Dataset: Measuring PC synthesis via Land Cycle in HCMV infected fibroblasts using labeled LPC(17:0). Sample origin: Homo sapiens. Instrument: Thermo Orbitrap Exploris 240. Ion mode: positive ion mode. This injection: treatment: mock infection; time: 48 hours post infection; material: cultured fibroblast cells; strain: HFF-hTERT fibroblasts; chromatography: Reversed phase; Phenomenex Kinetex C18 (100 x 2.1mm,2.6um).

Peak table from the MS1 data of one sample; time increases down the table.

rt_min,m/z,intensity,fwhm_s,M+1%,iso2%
7.34,738.539,5.0e5,7,-,-
7.34,874.554,3.7e5,5,-,-
7.35,714.505,5.2e5,4,-,-
7.35,1128.738,5.2e5,6,-,-
7.35,1277.846,4.4e5,4,-,-
7.35,862.557,4.1e5,6,-,-
7.35,1500.098,3.4e5,6,-,-
7.36,1543.152,5.2e5,6,-,-
7.36,1492.135,4.8e5,7,86,-
7.37,399.178,4.7e5,4,-,-
7.37,740.558,4.6e5,9,-,-
7.37,818.568,3.2e5,6,-,-
7.37,1103.867,3.1e5,3,-,-
7.38,824.539,7.5e5,6,51,-
7.38,686.201,6.9e5,10,-,-
7.38,394.222,6.8e5,22,-,-
7.38,1504.068,6.8e5,3,70,-
7.38,792.491,5.7e5,4,-,-
7.38,760.221,5.6e5,13,-,-
7.38,541.446,4.3e5,6,-,-
7.38,579.402,3.6e5,6,-,-
7.39,858.600,7.1e5,7,-,-
7.39,1538.080,6.6e5,4,79,-
7.40,807.637,5.9e5,5,-,-
7.40,856.583,4.1e5,7,-,-
7.42,665.636,8.4e5,3,-,-
7.42,1099.017,8.2e5,2,-,-
7.42,413.378,7.5e5,2,-,-
7.42,1518.146,7.2e5,7,129,-
7.43,679.598,6.2e5,5,-,-
7.43,1473.053,6.1e5,3,-,-
7.44,758.626,8.1e5,5,-,-
7.44,264.269,7.9e5,4,-,-
7.44,1466.055,7.1e5,2,86,-
7.44,1154.754,7.1e5,5,-,-
7.44,1298.098,5.2e5,4,-,-
7.45,1486.953,7.1e5,2,-,-
7.45,257.267,6.5e5,7,-,-
7.46,850.553,8.3e5,8,-,-
7.46,817.579,8.2e5,5,-,-
7.46,583.507,5.1e5,4,-,-
7.48,392.288,7.6e5,14,-,-
7.48,1424.038,6.1e5,3,-,-
7.49,805.626,6.8e5,6,-,-
7.52,1550.128,7.8e5,5,-,-
7.52,761.147,5.3e5,4,-,-
7.54,1462.085,7.6e5,4,-,-
7.54,1282.872,4.9e5,3,-,-
7.57,536.165,4.2e5,10,-,-
7.58,546.524,6.9e5,4,-,-
7.59,1579.150,6.4e5,6,-,-
7.60,771.637,5.7e5,9,-,-
7.61,731.542,5.3e5,6,-,-
7.61,799.547,3.6e5,2,-,-
7.62,1561.105,7.5e5,4,-,-
7.63,1547.104,3.9e5,5,-,-
7.64,791.618,4.0e5,7,-,-
7.65,809.084,8.8e5,7,-,-
7.65,869.674,8.4e5,4,41,-
7.65,627.535,7.8e5,6,-,-
7.65,1596.193,6.1e5,4,82,-
7.66,1558.087,8.3e5,4,103,67
7.66,1550.120,5.8e5,7,93,-
7.66,756.589,5.6e5,7,-,-
7.66,970.718,4.4e5,5,-,-
7.66,806.506,4.3e5,5,-,-
7.66,826.559,3.7e5,9,-,-
7.66,818.570,3.3e5,6,-,-
7.67,850.557,5.2e5,7,-,-
7.67,838.559,4.5e5,6,-,-
7.67,807.571,3.4e5,5,-,-
7.68,817.580,4.1e5,8,-,-
7.68,812.515,3.3e5,4,-,-
7.69,820.583,8.1e5,5,50,-
7.69,552.535,6.3e5,3,-,-
7.69,843.594,6.1e5,9,-,-
7.69,813.549,5.6e5,17,-,-
7.69,418.259,5.5e5,20,-,-
7.69,714.543,4.6e5,7,-,-
7.69,837.548,4.0e5,7,-,-
7.69,856.582,3.7e5,7,-,-
7.69,780.590,3.6e5,6,-,-
7.69,404.207,3.4e5,6,-,-
7.70,553.530,7.8e5,3,-,-
7.70,764.558,7.5e5,9,-,-
7.70,338.342,5.8e5,159,-,-
7.70,762.529,5.4e5,9,-,-
7.70,704.523,4.2e5,12,-,-
7.70,893.561,4.1e5,5,-,-
7.70,829.576,2.8e5,5,-,-
7.71,582.509,5.8e5,7,50,-
7.71,547.472,2.1e5,6,-,-
7.71,359.205,2.0e5,7,-,-
7.72,811.663,7.1e5,7,-,-
7.72,770.507,3.9e5,4,-,-
7.72,587.464,2.9e5,4,-,-
7.72,423.214,1.8e5,10,-,-
7.73,638.656,6.9e5,6,49,-
7.73,1513.140,5.6e5,4,-,-
7.73,1510.118,4.4e5,5,-,-
7.73,1536.132,2.8e5,5,-,-
7.73,1534.114,2.2e5,4,-,-
7.74,1488.136,7.6e5,5,83,62
7.74,1486.118,3.0e5,3,-,-
7.74,377.215,2.1e5,12,-,-
7.74,528.410,1.4e5,10,-,-
7.75,1452.073,2.1e5,4,-,-
7.76,1428.077,8.2e5,4,61,-
7.76,758.604,7.9e5,11,53,-
7.76,1182.766,7.2e5,5,81,55
7.76,1426.059,5.1e5,2,65,-
7.76,765.562,4.1e5,6,-,-
7.76,1462.120,3.8e5,4,97,-
7.76,1514.144,3.5e5,7,-,-
7.76,1836.323,3.2e5,2,-,-
7.76,1511.120,3.2e5,6,-,-
7.76,958.719,3.0e5,5,-,-
7.76,520.363,3.0e5,20,-,-
7.76,1450.061,2.5e5,3,-,-
7.77,859.602,4.3e5,10,-,-
7.77,1173.746,3.7e5,3,-,-
7.77,1116.778,3.6e5,3,-,-
7.77,803.664,3.6e5,7,77,-
7.77,1235.908,3.4e5,3,-,-
7.77,1476.140,2.2e5,3,-,-
7.77,466.259,1.9e5,10,-,-
7.78,746.508,7.6e5,6,50,-
7.78,561.524,7.0e5,6,34,-
7.78,782.603,5.9e5,12,-,-
7.78,1200.776,5.8e5,4,47,-
7.78,641.546,4.3e5,4,-,-
7.78,1472.104,4.1e5,6,-,-
7.78,779.632,3.9e5,9,-,-
7.78,719.540,1.9e5,7,-,-
7.79,781.556,3.2e5,10,-,-
7.79,1454.094,2.8e5,7,73,-
7.79,1172.744,2.8e5,5,-,-
7.79,597.509,1.5e5,4,-,-
7.80,858.598,5.7e5,11,-,-
7.80,635.464,2.3e5,5,-,-
7.80,690.543,2.2e5,10,-,-
7.80,450.358,1.8e5,9,-,-
7.81,781.619,5.1e5,7,-,-
7.81,850.554,1.9e5,6,-,-
7.81,841.576,1.3e5,5,-,-
7.82,1194.817,7.1e5,4,86,-
7.82,818.590,3.9e5,6,-,-
7.82,743.576,3.0e5,11,-,-
7.82,742.536,2.6e5,7,-,-
7.82,636.592,2.4e5,4,-,-
7.82,550.217,2.2e5,5,-,-
7.82,562.410,1.9e5,9,-,-
7.82,870.553,1.7e5,6,-,-
7.82,520.435,1.7e5,9,-,-
7.82,755.539,1.3e5,4,-,-
7.83,815.563,2.4e5,12,-,-
7.83,1479.095,2.3e5,5,-,-
7.83,902.586,2.0e5,6,-,-
7.83,369.352,1.3e5,5,-,-
7.84,782.649,4.0e5,5,51,-
7.84,816.549,3.6e5,2,-,-
7.84,773.526,2.6e5,4,-,-
7.84,866.588,2.3e5,7,-,-
7.84,654.603,1.7e5,4,-,-
7.84,1478.089,1.5e5,5,-,-
7.85,804.632,4.6e5,5,51,-
7.85,820.523,3.1e5,5,-,-
7.85,1456.107,1.7e5,6,-,-
7.85,700.253,1.5e5,4,-,-
7.86,822.598,7.9e5,9,57,-
7.86,554.550,2.1e5,5,-,-
7.87,772.524,4.8e5,5,-,-
7.87,1528.111,3.1e5,6,107,-
7.87,1183.789,2.5e5,3,-,-
7.87,1506.119,2.0e5,5,-,-
7.87,1132.770,1.4e5,3,-,-
7.88,796.523,6.2e5,5,41,-
7.88,664.609,5.3e5,4,33,-
7.88,600.520,4.8e5,15,-,-
7.88,1159.930,4.2e5,4,97,-
7.88,285.298,4.2e5,18,-,-
7.88,1480.111,4.1e5,6,59,-
7.88,1160.800,4.1e5,7,73,-
7.88,845.610,3.6e5,4,-,-
7.88,1110.787,3.3e5,4,48,-
7.88,437.273,2.2e5,13,-,-
7.88,852.571,2.1e5,4,-,-
7.88,837.548,1.6e5,5,-,-
7.88,868.603,1.3e5,4,-,-
7.89,835.665,6.9e5,12,78,-
7.89,1504.109,3.8e5,7,-,-
7.89,1544.104,3.2e5,7,95,104
7.90,822.658,3.5e5,6,-,-
7.90,804.576,1.8e5,12,-,-
7.91,1520.102,6.9e5,4,74,-
7.91,569.477,5.2e5,5,57,-
7.91,1474.123,4.9e5,4,77,78
7.91,668.674,3.7e5,3,-,-
7.91,668.583,3.6e5,4,-,-
7.91,1154.974,3.5e5,3,-,-
7.91,630.556,3.4e5,8,-,-
7.91,1552.109,3.3e5,4,-,-
7.91,1531.133,2.9e5,3,-,-
7.91,814.533,2.7e5,8,-,-
7.91,705.590,2.1e5,7,-,-
7.92,968.701,7.7e5,4,65,-
7.92,1508.161,5.9e5,2,67,-
7.92,823.667,5.7e5,6,60,-
7.92,1137.805,5.0e5,6,-,-
7.92,1542.150,4.9e5,5,-,-
7.92,623.583,4.7e5,3,-,-
7.92,871.691,4.2e5,5,-,-
7.92,1562.113,4.0e5,4,-,-
7.92,1388.877,4.0e5,7,-,-
7.92,1153.830,3.5e5,4,-,-
7.92,1565.167,3.1e5,5,-,-
7.92,704.579,2.7e5,10,-,-
7.92,1159.789,2.6e5,3,-,-
7.92,644.573,2.3e5,5,-,-
7.92,611.541,2.3e5,5,-,-
7.92,485.273,2.3e5,2,-,-
7.92,464.264,1.8e5,7,-,-
7.93,1122.788,8.7e5,4,75,27
7.93,818.605,6.5e5,8,67,-
7.93,755.570,5.9e5,5,-,-
7.93,588.532,5.2e5,4,-,-
7.93,850.632,5.1e5,9,-,-
7.93,1144.769,4.6e5,4,88,-
7.93,1533.166,4.3e5,5,-,-
7.93,1562.144,3.3e5,5,-,-
7.93,783.608,3.2e5,5,-,-
7.93,1547.124,2.8e5,9,93,-
7.93,235.169,2.6e5,21,-,-
7.93,830.522,2.5e5,6,-,-
7.93,799.632,2.5e5,6,-,-
7.93,502.410,2.3e5,12,-,-
7.93,853.680,2.1e5,5,-,-
7.94,667.671,5.4e5,4,-,-
7.94,802.573,4.5e5,5,-,-
7.94,784.524,3.6e5,5,-,-
7.94,1536.109,3.6e5,4,-,-
7.94,1293.877,3.1e5,5,-,-
7.94,761.221,2.0e5,9,-,-
7.95,734.605,8.3e5,10,57,-
7.95,852.504,2.5e5,4,-,-
7.96,1556.160,6.3e5,5,106,-
7.96,844.606,6.0e5,10,-,-
7.96,1387.871,4.7e5,7,-,-
7.96,1586.120,2.7e5,4,-,-
7.96,1581.159,2.3e5,6,-,-
7.96,745.562,2.2e5,2,-,-
7.97,821.624,6.9e5,23,-,-
7.97,1148.801,5.5e5,5,-,-
7.97,888.648,5.3e5,14,82,-
7.97,830.647,4.2e5,6,66,-
7.97,1170.785,3.8e5,5,-,-
7.97,1073.856,3.7e5,4,-,-
7.97,1365.898,3.7e5,5,65,-
7.97,851.635,3.5e5,11,-,-
7.97,801.067,3.5e5,4,140,-
7.97,858.521,2.4e5,7,-,-
7.97,483.272,2.1e5,4,-,-
7.97,537.165,1.8e5,6,-,-
7.98,818.566,7.6e5,6,55,-
7.98,832.654,7.0e5,6,-,-
7.98,563.464,6.3e5,4,-,-
7.98,808.667,5.1e5,6,-,-
7.98,738.541,3.8e5,9,-,-
7.98,763.729,3.7e5,6,-,-
7.98,1588.153,2.7e5,3,-,-
7.99,642.602,7.7e5,5,48,-
7.99,826.574,7.3e5,9,65,46
7.99,754.538,2.4e5,4,-,-
7.99,840.574,2.3e5,12,-,-
7.99,822.538,2.1e5,4,-,-
7.99,479.320,1.9e5,9,-,-
8.00,868.556,4.9e5,7,55,-
8.00,896.578,4.5e5,6,-,-
8.02,800.108,5.8e5,6,-,-
8.02,823.100,2.6e5,4,-,-
8.02,536.165,2.1e5,9,-,-
8.02,814.075,1.8e5,6,-,-
8.03,777.619,8.8e5,11,-,-
8.03,831.695,4.1e5,12,69,-
8.03,823.128,2.6e5,6,-,-
8.03,901.638,2.4e5,8,-,-
8.03,739.545,2.3e5,5,-,-
8.03,520.436,2.1e5,13,-,-
8.03,866.588,2.1e5,7,-,-
8.03,780.554,1.5e5,7,-,-
8.04,816.548,3.5e5,7,-,-
8.04,718.634,2.1e5,9,-,-
8.04,841.580,1.9e5,6,-,-
8.05,812.545,7.0e5,10,-,-
8.05,895.577,5.9e5,9,-,-
8.05,872.568,3.9e5,9,43,-
8.05,824.107,2.5e5,6,-,-
8.05,870.557,2.1e5,6,-,-
8.05,828.692,2.0e5,4,-,-
8.06,843.594,1.9e5,12,-,-
8.06,532.439,1.8e5,3,-,-
8.07,806.567,5.6e5,5,54,-
8.07,774.656,5.3e5,9,36,-
8.07,796.666,3.9e5,5,56,-
8.07,816.123,2.1e5,4,-,-
8.07,414.270,1.8e5,10,-,-
8.08,784.620,4.3e5,20,-,-
8.08,563.428,3.7e5,56,-,-
8.08,634.541,3.4e5,6,-,-
8.08,921.591,1.5e5,9,-,-
8.08,835.529,1.3e5,4,-,-
8.08,601.484,8.7e4,5,-,-
8.09,568.566,7.1e5,4,47,-
8.09,823.604,4.4e5,12,-,-
8.09,712.626,2.9e5,4,-,-
8.09,639.496,2.0e5,5,-,-
8.09,605.454,1.9e5,5,-,-
8.09,795.635,1.6e5,6,-,-
8.09,460.306,1.4e5,35,-,-
8.09,837.547,1.3e5,7,-,-
8.09,490.228,1.2e5,4,-,-
8.09,858.522,1.1e5,6,-,-
8.09,366.373,9.3e4,6,-,-
8.10,904.600,3.9e5,11,-,-
8.10,311.258,2.6e5,4,-,-
8.10,792.565,2.2e5,17,-,-
8.10,339.289,2.0e5,3,-,-
8.10,743.577,1.9e5,8,-,-
8.10,628.532,1.2e5,6,-,-
8.10,567.499,1.2e5,4,-,-
8.10,620.494,1.0e5,13,-,-
8.10,670.577,9.5e4,6,-,-
8.11,654.603,5.4e5,4,39,-
8.11,313.274,3.9e5,6,-,-
8.11,766.657,3.6e5,5,51,-
8.11,535.397,2.1e5,81,-,-
8.11,572.489,1.6e5,27,-,-
8.11,550.352,1.4e5,22,-,-
8.11,685.617,1.3e5,9,-,-
8.11,339.345,1.3e5,26,-,-
8.12,760.619,6.4e5,15,-,-
8.12,726.541,2.7e5,7,48,-
8.12,521.366,1.1e5,4,-,-
8.13,704.558,5.6e5,7,57,-
8.13,848.615,2.0e5,14,-,-
8.13,974.749,1.3e5,4,-,-
8.13,626.234,9.0e4,4,-,-
8.13,537.535,7.5e4,4,-,-
8.14,600.572,1.4e5,3,-,-
8.14,646.613,1.3e5,4,-,-
8.15,1153.829,6.6e5,5,59,29
8.15,1202.793,4.6e5,4,65,38
8.15,960.734,4.1e5,4,54,-
8.15,1118.794,2.8e5,6,63,-
8.15,1237.923,1.9e5,4,70,-
8.15,1186.786,1.8e5,4,-,-
8.15,1183.787,1.7e5,4,-,-
8.15,905.604,1.7e5,12,-,-
8.15,1226.773,1.6e5,6,-,-
8.15,503.356,9.5e4,4,-,-
8.15,719.540,9.4e4,10,-,-
8.16,982.716,2.3e5,4,56,-
8.16,762.529,2.1e5,27,-,-
8.16,859.667,2.1e5,7,-,-
8.16,1228.789,1.1e5,4,-,-
8.16,484.384,7.8e4,4,-,-
8.16,488.301,7.3e4,6,-,-
8.17,700.253,1.1e5,3,-,-
8.17,1175.763,1.1e5,5,-,-
8.17,221.117,9.0e4,10,-,-
8.18,838.685,8.6e5,8,-,-
8.18,823.638,5.2e5,17,-,-
8.18,668.667,2.4e5,4,59,-
8.18,563.551,1.5e5,3,-,-
8.18,616.463,1.2e5,14,-,-
8.18,987.754,1.2e5,3,-,-
8.18,569.366,9.5e4,6,-,-
8.19,822.634,6.1e5,26,-,-
8.19,802.574,6.1e5,9,-,-
8.19,575.503,5.2e5,7,35,-
8.19,798.538,4.3e5,11,-,-
8.19,761.623,3.0e5,17,36,-
8.19,1427.021,2.7e5,3,89,49
8.19,1413.004,2.7e5,3,-,-
8.19,339.289,2.4e5,7,-,-
8.19,658.540,1.7e5,4,-,-
8.19,640.635,1.6e5,4,-,-
8.19,652.588,1.6e5,3,-,-
8.19,886.629,1.5e5,12,-,-
8.19,296.295,1.4e5,4,-,-
8.19,1070.757,1.3e5,4,-,-
8.19,603.540,1.3e5,7,-,-
8.19,419.243,1.1e5,11,-,-
8.19,784.510,7.5e4,4,-,-
8.20,607.391,4.9e5,4,43,-
8.20,701.410,3.6e5,5,44,-
8.20,762.559,3.0e5,5,59,-
8.20,694.497,2.1e5,4,57,-
8.20,736.507,1.5e5,4,-,-
8.20,341.269,1.1e5,8,-,-
